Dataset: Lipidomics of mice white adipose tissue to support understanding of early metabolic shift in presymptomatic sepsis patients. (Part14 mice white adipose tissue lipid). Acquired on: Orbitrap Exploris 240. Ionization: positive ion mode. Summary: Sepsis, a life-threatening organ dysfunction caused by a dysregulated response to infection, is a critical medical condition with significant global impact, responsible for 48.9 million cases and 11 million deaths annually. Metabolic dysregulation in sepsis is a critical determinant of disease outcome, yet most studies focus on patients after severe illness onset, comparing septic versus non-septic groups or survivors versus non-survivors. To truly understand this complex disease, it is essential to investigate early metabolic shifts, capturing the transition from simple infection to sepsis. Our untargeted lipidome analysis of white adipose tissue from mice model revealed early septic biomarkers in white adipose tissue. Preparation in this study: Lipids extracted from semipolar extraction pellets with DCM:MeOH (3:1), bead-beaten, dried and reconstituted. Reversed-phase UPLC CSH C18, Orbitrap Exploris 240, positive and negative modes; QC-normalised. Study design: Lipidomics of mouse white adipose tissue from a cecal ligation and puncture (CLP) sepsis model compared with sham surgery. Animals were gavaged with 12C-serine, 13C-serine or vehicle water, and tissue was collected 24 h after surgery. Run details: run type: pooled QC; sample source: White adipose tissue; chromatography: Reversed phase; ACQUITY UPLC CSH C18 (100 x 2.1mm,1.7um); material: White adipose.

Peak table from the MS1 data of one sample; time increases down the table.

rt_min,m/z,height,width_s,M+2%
13.57,909.281,3.9e6,3,-
13.57,758.222,2.0e6,4,-
13.57,1063.254,1.6e6,5,-
13.57,652.551,1.0e6,3,-
13.58,969.186,4.8e6,2,-
13.58,730.575,4.6e6,3,-
13.58,430.089,2.1e6,6,-
13.61,341.018,2.7e6,5,-
13.61,227.451,2.4e6,6,-
13.62,1370.362,7.3e6,5,90
13.62,285.009,7.0e6,6,-
13.62,1133.296,6.7e6,3,-
13.62,1187.353,5.1e6,5,-
13.62,445.120,4.5e6,5,-
13.62,287.086,3.7e6,3,-
13.62,286.587,3.5e6,4,-
13.62,287.336,3.0e6,3,-
13.62,286.577,3.0e6,5,-
13.62,281.051,2.4e6,6,-
13.62,344.976,2.0e6,5,-
13.63,268.978,8.0e6,5,-
13.63,1173.339,7.9e6,3,-
13.63,429.089,6.7e6,5,-
13.63,1148.542,6.5e6,4,-
13.63,1115.289,5.4e6,3,-
13.63,225.043,5.1e6,5,-
13.63,371.101,4.6e6,5,-
13.63,415.037,4.0e6,5,-
13.63,286.837,3.9e6,4,-
13.63,308.026,2.7e6,6,-
13.63,1161.340,2.2e6,5,-
13.64,1172.339,4.2e6,4,-
13.65,835.666,4.7e6,5,-
13.65,1375.354,1.6e6,5,-
13.66,890.233,3.0e6,3,-
13.67,1162.280,6.9e6,3,84
13.67,1298.342,5.9e6,10,45
13.67,1297.344,4.6e6,9,-
13.67,1119.223,4.5e6,8,-
13.67,980.334,4.5e6,4,-
13.67,817.194,4.3e6,3,68
13.67,952.302,3.5e6,3,87
13.67,1296.342,3.5e6,10,-
13.67,809.651,3.4e6,3,-
13.67,1141.205,2.5e6,3,-
13.67,893.213,2.4e6,3,-
13.67,892.214,2.2e6,3,-
13.67,983.328,2.0e6,4,-
13.67,1117.231,1.7e6,3,-
13.67,1174.286,1.7e6,7,-
13.67,1200.219,1.6e6,6,-
13.67,1155.188,1.5e6,4,-
13.68,1120.223,5.3e6,3,-
13.68,1177.286,4.8e6,4,77
13.68,1160.004,4.3e6,3,-
13.68,998.289,4.3e6,12,-
13.68,1140.252,4.2e6,10,-
13.68,1000.288,3.6e6,12,-
13.68,1343.337,2.7e6,10,-
13.68,1116.359,2.4e6,3,-
13.68,1157.183,1.9e6,3,-
13.68,1024.364,1.8e6,3,-
13.68,1238.264,1.5e6,5,-
13.68,1102.198,1.3e6,5,-
13.68,1266.342,9.4e5,9,-
13.68,554.176,9.2e5,14,-
13.68,1181.293,9.1e5,3,-
13.68,723.532,9.0e5,3,-
13.68,1022.380,8.8e5,5,-
13.68,744.208,8.3e5,3,-
13.68,1376.351,7.9e5,10,-
13.69,586.541,5.6e6,4,-
13.69,551.503,3.5e6,4,-
13.69,607.470,2.7e6,3,-
13.69,722.629,2.6e6,4,-
13.69,1084.344,2.3e6,3,94
13.69,1340.335,2.0e6,10,-
13.69,678.567,2.0e6,5,-
13.69,641.512,1.2e6,5,-
13.69,360.362,1.1e6,15,-
13.70,666.567,5.9e6,3,-
13.70,1285.274,5.4e6,27,-
13.70,636.556,3.8e6,5,-
13.70,671.522,2.2e6,3,-
13.70,1255.280,2.2e6,6,-
13.70,1267.261,2.0e6,5,-
13.70,751.527,2.0e6,3,-
13.70,708.613,8.6e5,3,-
13.70,1046.213,8.1e5,12,-
13.71,735.554,3.6e6,4,-
13.71,786.661,2.6e6,4,-
13.71,1186.018,2.2e6,3,-
13.71,1429.238,2.1e6,5,90
13.71,1237.268,1.4e6,5,-
13.71,772.646,1.4e6,4,-
13.71,1104.193,9.0e5,4,-
13.71,1326.314,9.0e5,4,-
13.71,852.251,8.8e5,14,-
13.71,1345.334,8.1e5,8,-
13.72,1414.222,2.3e6,5,-
